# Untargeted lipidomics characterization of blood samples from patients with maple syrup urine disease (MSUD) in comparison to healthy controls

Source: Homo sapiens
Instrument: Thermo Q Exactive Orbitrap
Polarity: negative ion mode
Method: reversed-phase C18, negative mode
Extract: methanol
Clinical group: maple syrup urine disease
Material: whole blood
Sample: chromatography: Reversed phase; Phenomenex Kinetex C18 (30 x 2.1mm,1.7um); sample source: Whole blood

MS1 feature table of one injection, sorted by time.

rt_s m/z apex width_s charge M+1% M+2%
134 238.9124 2.7e4 12 - - -
134 750.4139 2.5e4 2 - - -
134 425.2844 2.4e4 4 - - -
134 999.6424 2.0e4 3 - - -
134 563.3360 1.7e4 3 - - -
134 376.2966 1.5e4 4 - - -
134 416.3101 1.3e4 3 - - -
135 581.2873 1.9e5 6 2 82 -
135 560.2974 1.1e5 4 1 30 -
135 921.4983 4.5e4 6 1 58 -
135 618.7974 4.4e4 5 2 76 -
135 620.3057 2.5e4 2 - - -
135 482.7562 1.8e4 5 - - -
135 810.5292 1.5e4 3 - - -
136 466.3296 1.3e5 3 1 25 -
136 368.2628 1.2e5 3 1 31 -
136 725.3883 6.0e4 2 1 43 -
136 717.5194 5.5e4 3 - - -
136 496.3044 3.7e4 3 - - -
136 610.3721 3.3e4 3 - - -
136 651.3396 3.2e4 3 - - -
136 680.4142 2.6e4 2 - - -
136 1163.5787 2.0e4 3 - - -
136 353.1999 1.9e4 6 - - -
136 361.2599 1.9e4 2 - - -
136 149.0597 1.9e4 85 - - -
136 609.4379 1.3e5 3 - - -
136 633.5285 1.2e5 2 - - -
136 371.2202 8.0e4 3 - - -
136 576.3309 4.3e4 3 - - -
136 325.1658 3.8e4 5 - - -
136 608.3570 2.7e4 5 - - -
136 470.2606 1.8e4 8 - - -
136 485.0029 1.6e4 4 - - -
136 323.1688 1.5e4 4 - - -
136 155.1064 1.4e4 5 - - -
137 1121.6453 1.1e5 4 1 72 -
137 259.2426 7.7e4 4 - - -
137 421.3322 6.5e4 7 - - -
137 511.4002 6.0e4 4 - - -
137 1101.5801 4.1e4 10 1 67 -
137 609.7488 3.2e4 6 2 76 -
137 676.3834 2.8e4 4 - - -
137 908.5154 1.9e4 7 - - -
137 174.9330 1.6e4 5 - - -
138 489.2774 1.8e5 3 1 37 -
138 740.4721 1.6e5 3 - - -
138 573.4520 1.3e5 3 - - -
138 159.9745 9.8e4 17 - - -
138 364.2100 4.9e4 3 - - -
138 688.3827 4.6e4 4 - - -
138 493.3528 3.8e4 4 - - -
138 914.5030 3.4e4 18 - - -
138 449.3271 3.3e4 8 - - -
138 411.3478 3.1e4 4 - - -
138 287.9942 2.8e4 19 - - -
138 143.0336 2.3e4 59 - - -
138 920.5492 2.3e4 7 - - -
138 197.0812 1.9e4 7 - - -
138 215.1283 1.6e4 26 - - -
138 347.2200 1.9e5 3 - - -
138 377.2099 1.8e5 3 - - -
138 379.1578 1.4e5 3 - - -
138 421.2448 1.3e5 3 - - -
138 518.2859 1.0e5 3 - - -
138 207.5549 1.0e5 3 - - -
138 578.3467 9.7e4 5 1 37 -
138 149.0083 8.0e4 3 - - -
138 224.0272 7.8e4 3 - - -
138 678.3992 7.8e4 4 1 35 -
138 225.0247 6.6e4 3 - - -
138 443.2390 6.4e4 3 - - -
138 786.6001 5.7e4 3 - - -
138 199.1332 5.5e4 85 - - -
138 366.2208 5.5e4 17 - - -
138 375.2209 5.3e4 3 - - -
138 437.2217 5.2e4 3 - - -
138 564.3670 5.0e4 3 - - -
138 291.2324 4.6e4 3 - - -
138 759.4452 4.1e4 5 - - -
138 459.3478 3.8e4 3 - - -
138 325.2377 3.6e4 3 - - -
138 235.9786 3.6e4 8 - - -
138 151.0389 3.4e4 142 - - -
138 227.1284 3.3e4 26 - - -
138 947.5143 3.0e4 7 - - -
138 243.1598 2.9e4 10 - - -
138 967.5357 2.7e4 7 - - -
138 329.1605 2.4e4 9 - - -
138 285.1347 2.4e4 6 - - -
138 515.3737 2.3e4 6 - - -
138 157.0346 2.3e4 120 - - -
138 200.8582 2.1e4 7 - - -
139 580.3390 1.4e5 3 - - -
139 504.3098 1.4e5 3 - - -
139 534.3204 9.6e4 2 - - -
139 892.5178 7.5e4 11 1 40 -
139 492.3454 6.7e4 3 - - -
139 1119.5897 5.3e4 5 - - -
139 389.2702 5.2e4 4 - - -
139 627.4109 3.6e4 7 - - -
139 466.3616 3.3e4 8 - - -
139 194.9050 3.3e4 12 - - -
139 477.3584 2.8e4 8 - - -
139 471.3483 2.7e4 5 - - -
139 283.2276 1.8e4 8 - - -
139 243.0872 1.4e4 7 - - -
140 356.2630 1.1e5 3 - - -
140 690.3991 8.4e4 3 - - -
140 471.3324 8.1e4 8 1 29 -
140 543.2964 5.6e4 3 - - -
140 906.5027 5.0e4 6 - - -
140 146.9647 4.6e4 13 - - -
140 506.2466 4.4e4 6 - - -
140 589.4472 2.7e4 8 - - -
140 552.3670 2.6e4 4 - - -
140 397.3321 2.1e4 7 - - -
140 266.1513 2.0e4 12 - - -
140 665.3555 7.9e4 5 1 43 -
140 594.3775 5.4e4 3 - - -
140 609.2471 3.1e4 15 - - -
140 602.4270 2.7e4 4 - - -
140 415.3219 2.5e4 2 - - -
140 592.3615 2.3e4 4 - - -
140 187.0090 2.2e4 5 - - -
140 1121.6022 1.9e4 3 - - -
140 202.9867 1.6e4 16 - - -
140 141.0182 1.4e4 4 - - -
141 433.3324 1.5e5 6 1 32 -
141 332.1738 8.5e4 5 2 41 -
141 465.3586 8.2e4 11 - - -
141 421.2723 8.0e4 2 - - -
141 544.3016 5.5e4 3 - - -
141 491.3375 5.1e4 3 - - -
141 431.3166 4.6e4 5 - - -
141 423.2883 4.5e4 3 - - -
141 641.4267 3.6e4 3 - - -
141 144.1571 2.7e4 2 - - -
141 375.2756 1.9e4 3 - - -
141 358.2423 1.8e4 3 - - -
141 313.2388 1.6e4 4 - - -
141 172.1414 1.4e4 3 - - -
142 519.4054 1.0e5 10 1 35 -
142 888.4877 4.9e4 8 - - -
142 560.3348 4.0e4 4 - - -
142 285.2710 3.8e4 10 - - -
142 594.3415 1.3e5 3 1 32 -
142 708.4457 1.2e5 3 1 37 -
142 565.4471 3.8e4 10 - - -
142 219.1750 3.7e4 12 - - -
142 217.0389 3.5e4 100 - - -
142 573.2894 3.0e4 4 2 67 -
142 1075.5651 2.8e4 2 - - -
142 492.3094 2.8e4 4 - - -
142 632.3933 2.4e4 2 - - -
142 313.1747 2.0e4 3 - - -
142 917.5239 2.0e4 4 - - -
142 1129.6107 1.6e4 3 - - -
143 160.9343 9.6e4 12 - - -
143 551.2949 5.1e4 3 - - -
143 592.3980 4.4e4 2 - - -
143 669.3626 2.8e4 3 - - -
143 628.3618 2.2e4 3 - - -
143 155.0701 2.0e4 6 - - -
143 162.0478 1.5e4 10 - - -
143 562.3513 1.2e5 4 1 43 -
143 1103.5970 9.5e4 4 1 65 36
143 716.4149 3.1e4 2 - - -
143 129.0179 2.2e4 42 - - -
144 413.2909 1.9e5 4 1 23 -
144 485.3481 1.4e5 4 - - -
144 129.0543 1.2e5 22 - - -
144 898.5085 8.9e4 15 - - -
144 739.5009 8.2e4 4 1 51 -
144 381.3374 5.3e4 6 - - -
144 554.3829 4.9e4 2 - - -
144 512.3953 4.2e4 2 - - -
144 916.5197 4.1e4 15 - - -
144 351.2031 3.4e4 13 - - -
144 530.3248 3.1e4 2 - - -
144 153.0909 2.7e4 21 - - -
144 400.2891 2.3e4 2 - - -
144 907.5113 2.3e4 4 - - -
144 852.5031 2.3e4 4 - - -
144 132.8664 2.0e4 9 - - -
144 449.2939 2.0e4 4 - - -
144 551.0322 1.6e4 2 - - -
144 890.5037 1.9e5 8 1 55 -
144 558.3325 7.8e4 2 - - -
144 309.2799 7.4e4 5 - - -
144 545.4207 5.2e4 4 - - -
144 965.5237 5.0e4 6 - - -
144 584.3576 5.0e4 4 - - -
144 219.0869 2.8e4 29 - - -
144 217.1076 2.4e4 23 - - -
144 161.0992 2.0e4 6 - - -
144 141.0907 1.6e4 5 - - -
145 488.3140 1.1e5 2 - - -
145 203.0917 8.2e4 16 - - -
145 905.5031 7.2e4 11 - - -
145 845.5010 5.3e4 5 - - -
145 306.1346 4.8e4 4 - - -
145 498.2493 4.2e4 4 - - -
145 353.3061 3.8e4 5 - - -
145 229.1079 3.5e4 46 - - -
145 155.1067 2.2e4 4 - - -
146 315.2538 2.1e5 3 - - -
146 397.2443 2.0e5 3 - - -
146 353.2096 2.0e5 3 1 27 -
146 949.5290 2.0e5 5 1 52 18
146 323.2206 2.0e5 3 - - -
146 435.3145 1.7e5 3 - - -
146 266.9312 1.1e5 3 - - -
146 270.2836 1.0e5 4 - - -
146 351.2208 9.6e4 3 - - -
146 473.2189 9.2e4 7 1 33 -
146 588.3672 8.2e4 4 - - -
146 431.1945 8.1e4 3 - - -
146 419.2390 7.8e4 3 - - -
146 301.2387 7.2e4 3 - - -
146 870.4021 6.2e4 3 - - -
146 365.1642 6.2e4 14 - - -
146 435.3480 6.0e4 5 - - -
146 391.3053 6.0e4 6 - - -
146 211.1334 5.8e4 53 - - -
146 918.5340 5.6e4 7 - - -
146 245.1026 5.3e4 11 - - -
146 227.0923 5.2e4 11 - - -
146 432.1926 5.1e4 3 - - -
146 201.1125 5.0e4 31 - - -
146 241.1805 4.6e4 42 - - -
146 452.3150 4.4e4 3 - - -
146 644.3935 3.9e4 5 - - -
146 213.0764 3.8e4 11 - - -
146 157.0494 3.4e4 13 - - -
146 158.0600 3.2e4 7 - - -
146 171.0652 2.9e4 7 - - -
146 161.0808 2.8e4 4 - - -
146 473.3635 1.9e5 5 1 40 -
146 370.2783 1.7e5 2 - - -
146 591.4632 1.4e5 5 1 29 -
146 417.3400 9.3e4 3 - - -
146 865.5083 8.9e4 4 - - -
146 413.2222 7.0e4 4 - - -
146 1003.6745 6.8e4 3 - - -
146 355.1583 5.5e4 4 - - -
146 423.3478 4.5e4 12 - - -
146 896.4902 4.5e4 4 - - -
146 273.1346 4.4e4 11 - - -
146 173.0809 4.3e4 38 - - -
146 239.1287 4.1e4 7 - - -
146 842.4813 3.8e4 12 - - -
146 1131.6281 3.5e4 5 - - -
146 353.1999 3.5e4 4 - - -
146 166.0863 3.3e4 13 - - -
146 165.0182 3.2e4 11 - - -
146 339.2901 2.8e4 6 - - -
146 131.0699 2.8e4 20 - - -
146 293.2124 2.4e4 8 - - -
146 185.1108 2.0e4 8 - - -
147 866.5763 1.7e5 2 1 51 -
147 562.3130 1.5e5 2 - - -
147 567.4630 1.2e5 8 1 39 -
147 467.2862 1.1e5 10 1 30 -
147 578.3464 1.1e5 2 - - -
147 818.4826 8.7e4 7 1 60 -
147 293.2489 7.7e4 3 - - -
147 854.5189 5.6e4 18 - - -
147 218.0059 4.8e4 120 - - -
147 473.3842 3.0e4 5 - - -
147 225.1127 2.4e4 9 - - -
148 900.5243 1.5e5 11 1 53 -
148 499.3642 1.4e5 4 1 33 -
148 577.3741 1.2e5 3 1 32 -
148 904.5542 1.2e5 5 1 58 -
148 669.4583 1.2e5 3 1 47 -
148 846.5135 6.9e4 7 - - -
148 800.4716 5.6e4 10 - - -
148 872.5292 5.0e4 10 - - -
148 384.3121 4.9e4 2 - - -
148 229.1442 3.0e4 55 - - -
148 355.2854 1.6e5 4 - - -
148 864.5606 9.9e4 5 1 49 -
148 743.4506 5.3e4 6 - - -
148 612.3666 3.9e4 2 - - -
148 248.0800 3.0e4 26 - - -
148 425.3635 2.0e5 3 1 32 -
148 671.2681 1.1e5 2 1 39 -
148 872.4930 1.0e5 13 1 44 -
148 134.8932 9.5e4 5 - - -
148 295.2647 8.0e4 3 - - -
148 211.0969 2.5e4 8 - - -
148 215.1282 2.1e4 7 - - -
149 381.1737 1.9e5 2 - - -
149 203.7735 1.7e5 3 - - -
149 882.5136 1.4e5 11 1 63 -
149 587.4529 1.4e5 3 1 41 -
149 341.2701 1.2e5 3 - - -
149 461.3305 1.2e5 3 - - -
149 327.2539 1.1e5 4 - - -
149 559.4707 9.8e4 2 - - -
149 445.2545 8.4e4 4 - - -
149 826.4879 8.3e4 14 - - -
149 896.4183 8.1e4 3 - - -
149 377.2365 8.1e4 3 - - -
149 257.1758 7.3e4 136 - - -
149 889.5087 7.1e4 5 - - -
149 439.2374 7.0e4 3 - - -
149 156.9799 6.7e4 33 - - -
149 223.0197 6.5e4 8 - - -
149 844.4973 6.3e4 9 - - -
149 899.5111 6.1e4 5 - - -
149 764.5079 6.1e4 2 - - -
149 656.4742 5.9e4 4 - - -
149 227.1648 5.2e4 54 - - -
149 847.5161 5.1e4 7 1 78 -
149 439.3789 4.5e4 3 - - -
149 881.5008 3.9e4 7 - - -
149 852.5039 3.8e4 8 - - -
149 235.9788 3.7e4 4 - - -
149 298.2471 3.6e4 12 - - -
149 182.9876 3.4e4 51 - - -
149 187.1331 2.9e4 29 - - -
149 131.0335 2.3e4 34 - - -
150 349.2356 1.8e5 4 1 18 -
150 933.5350 1.6e5 7 1 65 -
150 493.3897 1.5e5 7 1 29 -
150 423.2606 1.3e5 3 1 38 -
150 425.1855 6.3e4 10 - - -
150 548.3354 6.3e4 3 - - -
150 457.2109 5.2e4 3 - - -
150 366.2260 4.9e4 3 - - -
150 755.6405 4.9e4 3 - - -
150 169.0860 4.5e4 65 - - -
150 816.5020 4.2e4 8 - - -
150 551.3587 1.4e5 2 - - -
150 611.5245 1.3e5 3 - - -
150 566.3825 1.2e5 2 - - -
150 449.3636 1.1e5 10 1 42 -
150 606.3781 9.8e4 4 1 46 -
150 194.9049 6.0e4 4 - - -
150 136.8903 5.3e4 7 - - -
150 142.4289 5.1e4 2 - - -
150 622.3726 4.9e4 2 - - -
150 461.3635 4.9e4 5 - - -
150 437.3640 4.8e4 4 - - -
150 790.5208 4.1e4 8 - - -
150 814.4861 3.0e4 3 - - -
150 772.4798 2.7e4 14 - - -
150 172.1050 2.5e4 12 - - -
151 339.2329 1.9e5 3 1 26 -
151 547.3078 1.1e5 2 - - -
151 804.5013 9.6e4 10 1 37 -
151 224.0273 6.3e4 6 - - -
151 596.3938 5.8e4 5 - - -
151 225.0247 4.9e4 5 - - -
151 931.5192 3.8e4 11 - - -
151 240.0587 3.7e4 4 - - -
151 573.4525 1.2e5 6 1 43 -
151 846.5493 8.1e4 5 1 37 -
151 241.0562 4.0e4 3 - - -
151 475.3429 3.1e4 6 - - -
151 457.3171 2.5e4 6 - - -
151 634.4095 2.4e4 5 - - -
151 129.0907 2.0e4 9 - - -
152 521.4209 1.8e5 11 1 30 -
152 562.3515 1.6e5 3 - - -
152 605.4064 1.1e5 3 - - -
152 250.1446 6.8e4 4 - - -
152 1103.5961 6.0e4 3 1 60 -
152 577.3733 2.7e4 3 - - -
152 187.0091 1.7e4 10 - - -
153 884.5291 2.1e5 10 - - -
153 890.5756 1.4e5 8 1 44 -
153 546.3178 9.9e4 3 - - -
153 729.4721 7.5e4 7 - - -
153 475.3790 6.0e4 6 1 37 -
153 880.4965 4.4e4 13 - - -
153 411.3480 3.6e4 4 - - -
153 775.5610 3.6e4 3 - - -
153 915.5254 2.3e4 5 - - -
153 255.2508 1.7e4 7 - - -
154 840.5027 1.7e5 12 1 42 -
154 351.2518 8.2e4 3 - - -
154 599.5445 6.9e4 4 1 49 -
154 761.5454 5.2e4 2 - - -
154 494.3248 2.4e4 3 - - -
154 490.3304 1.6e5 3 - - -
154 836.5082 6.2e4 15 - - -
154 736.4787 4.7e4 3 - - -
154 386.2736 3.0e4 16 - - -
154 696.4229 2.8e4 4 - - -
154 131.0336 1.8e4 6 - - -
154 331.1400 1.8e4 3 - - -
154 285.2073 1.6e4 6 - - -
154 243.0873 1.5e4 3 - - -
155 788.5077 1.7e5 12 1 36 -
155 360.1931 1.5e5 3 - - -
155 429.3373 9.8e4 3 1 41 -
155 885.5333 9.7e4 10 - - -
